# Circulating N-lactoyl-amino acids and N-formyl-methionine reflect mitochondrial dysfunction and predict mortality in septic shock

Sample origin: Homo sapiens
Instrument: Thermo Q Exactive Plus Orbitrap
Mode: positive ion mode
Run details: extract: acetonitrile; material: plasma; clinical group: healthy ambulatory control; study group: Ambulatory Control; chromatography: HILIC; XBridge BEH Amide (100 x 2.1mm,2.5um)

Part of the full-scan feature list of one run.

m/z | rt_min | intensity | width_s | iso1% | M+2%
473.064 | 4.36 | 1.3e5 | 6 | - | -
288.180 | 4.36 | 1.2e5 | 11 | - | -
162.022 | 4.36 | 1.1e5 | 5 | - | -
96.922 | 4.36 | 7.1e4 | 15 | - | -
146.027 | 4.36 | 7.1e4 | 6 | - | -
215.064 | 4.36 | 6.3e4 | 5 | - | -
382.070 | 4.36 | 5.6e4 | 7 | - | -
168.077 | 4.36 | 5.0e4 | 11 | - | -
174.112 | 4.36 | 5.0e4 | 7 | - | -
344.911 | 4.36 | 4.8e4 | 7 | - | -
546.254 | 4.36 | 4.0e4 | 7 | - | -
159.113 | 4.38 | 9.7e5 | 6 | 7 | -
246.108 | 4.38 | 3.1e5 | 6 | - | -
165.013 | 4.38 | 1.8e5 | 7 | - | -
182.079 | 4.38 | 1.6e5 | 6 | - | -
413.017 | 4.38 | 1.5e5 | 6 | - | -
637.355 | 4.38 | 7.6e4 | 6 | 52 | -
397.079 | 4.38 | 6.9e4 | 6 | - | -
381.105 | 4.38 | 6.6e4 | 6 | - | -
632.400 | 4.38 | 5.6e4 | 7 | - | -
286.106 | 4.38 | 5.6e4 | 11 | - | -
615.372 | 4.38 | 5.0e4 | 5 | - | -
434.999 | 4.38 | 4.6e4 | 5 | - | -
184.097 | 4.38 | 4.5e4 | 6 | - | -
403.320 | 4.38 | 4.3e4 | 6 | - | -
253.100 | 4.38 | 3.7e4 | 7 | - | -
209.128 | 4.38 | 3.6e4 | 8 | - | -
160.097 | 4.40 | 5.5e5 | 6 | - | -
201.052 | 4.40 | 2.2e5 | 5 | - | -
277.089 | 4.40 | 1.6e5 | 7 | - | -
228.994 | 4.40 | 1.4e5 | 8 | - | -
291.070 | 4.40 | 6.0e4 | 5 | - | -
223.169 | 4.40 | 5.8e4 | 10 | - | -
746.466 | 4.40 | 4.9e4 | 6 | - | -
88.076 | 4.42 | 4.8e5 | 8 | - | -
140.037 | 4.42 | 3.6e5 | 6 | - | -
243.074 | 4.42 | 2.8e5 | 6 | - | -
223.034 | 4.42 | 1.6e5 | 5 | - | -
327.068 | 4.42 | 1.5e5 | 6 | - | -
184.001 | 4.42 | 1.5e5 | 5 | - | -
305.086 | 4.42 | 1.5e5 | 5 | - | -
243.134 | 4.42 | 1.4e5 | 8 | - | -
162.019 | 4.42 | 1.3e5 | 5 | - | -
98.984 | 4.42 | 9.7e4 | 10 | - | -
245.016 | 4.42 | 8.7e4 | 5 | - | -
332.146 | 4.42 | 8.3e4 | 5 | - | -
152.071 | 4.42 | 8.2e4 | 14 | - | -
129.055 | 4.42 | 7.2e4 | 6 | - | -
291.191 | 4.42 | 7.1e4 | 6 | - | -
135.044 | 4.42 | 6.5e4 | 7 | - | -
436.181 | 4.42 | 5.5e4 | 6 | - | -
221.092 | 4.44 | 7.9e5 | 8 | - | -
159.149 | 4.44 | 5.6e5 | 16 | 11 | -
102.055 | 4.44 | 3.3e5 | 4 | 14 | -
199.063 | 4.44 | 3.3e5 | 7 | - | -
171.113 | 4.44 | 2.9e5 | 6 | - | -
115.075 | 4.44 | 1.7e5 | 7 | - | -
221.045 | 4.44 | 1.6e5 | 7 | - | -
231.134 | 4.44 | 1.1e5 | 6 | - | -
430.066 | 4.44 | 9.5e4 | 8 | - | -
158.081 | 4.44 | 8.7e4 | 12 | - | -
274.165 | 4.44 | 8.1e4 | 6 | - | -
82.065 | 4.44 | 7.9e4 | 7 | - | -
79.042 | 4.44 | 7.4e4 | 7 | - | -
237.087 | 4.44 | 7.3e4 | 10 | - | -
97.065 | 4.44 | 6.8e4 | 14 | - | -
70.073 | 4.44 | 6.5e4 | 6 | - | -
271.132 | 4.44 | 5.4e4 | 6 | - | -
259.048 | 4.44 | 5.4e4 | 5 | - | -
348.238 | 4.44 | 5.3e4 | 7 | - | -
188.128 | 4.44 | 4.9e4 | 11 | - | -
155.081 | 4.44 | 3.9e4 | 10 | - | -
80.049 | 4.46 | 7.1e5 | 13 | - | -
86.094 | 4.46 | 6.5e5 | 10 | - | -
86.099 | 4.46 | 6.1e5 | 6 | - | -
86.100 | 4.46 | 2.9e5 | 5 | - | -
86.104 | 4.46 | 1.1e5 | 7 | - | -
275.123 | 4.46 | 8.0e4 | 6 | - | -
494.032 | 4.46 | 6.7e4 | 13 | - | -
656.385 | 4.46 | 6.4e4 | 7 | - | -
392.095 | 4.46 | 5.6e4 | 5 | - | -
170.080 | 4.46 | 5.5e4 | 16 | - | -
175.086 | 4.46 | 5.5e4 | 16 | - | -
156.065 | 4.46 | 4.9e4 | 12 | - | -
192.061 | 4.46 | 4.1e4 | 6 | - | -
172.097 | 4.48 | 4.8e5 | 7 | - | -
122.063 | 4.48 | 2.9e5 | 11 | - | -
132.112 | 4.48 | 1.7e5 | 8 | - | -
215.103 | 4.48 | 1.1e5 | 7 | - | -
919.105 | 4.48 | 1.1e5 | 7 | 49 | -
86.102 | 4.48 | 9.0e4 | 6 | - | -
176.992 | 4.48 | 8.9e4 | 6 | - | -
198.974 | 4.48 | 8.6e4 | 6 | - | -
303.145 | 4.48 | 5.7e4 | 5 | - | -
132.076 | 4.48 | 5.5e4 | 5 | - | -
295.015 | 4.48 | 4.4e4 | 10 | - | -
176.092 | 4.48 | 4.0e4 | 10 | - | -
192.123 | 4.50 | 8.0e5 | 8 | 9 | -
162.112 | 4.50 | 6.6e5 | 7 | - | -
88.076 | 4.50 | 6.4e5 | 8 | 5 | -
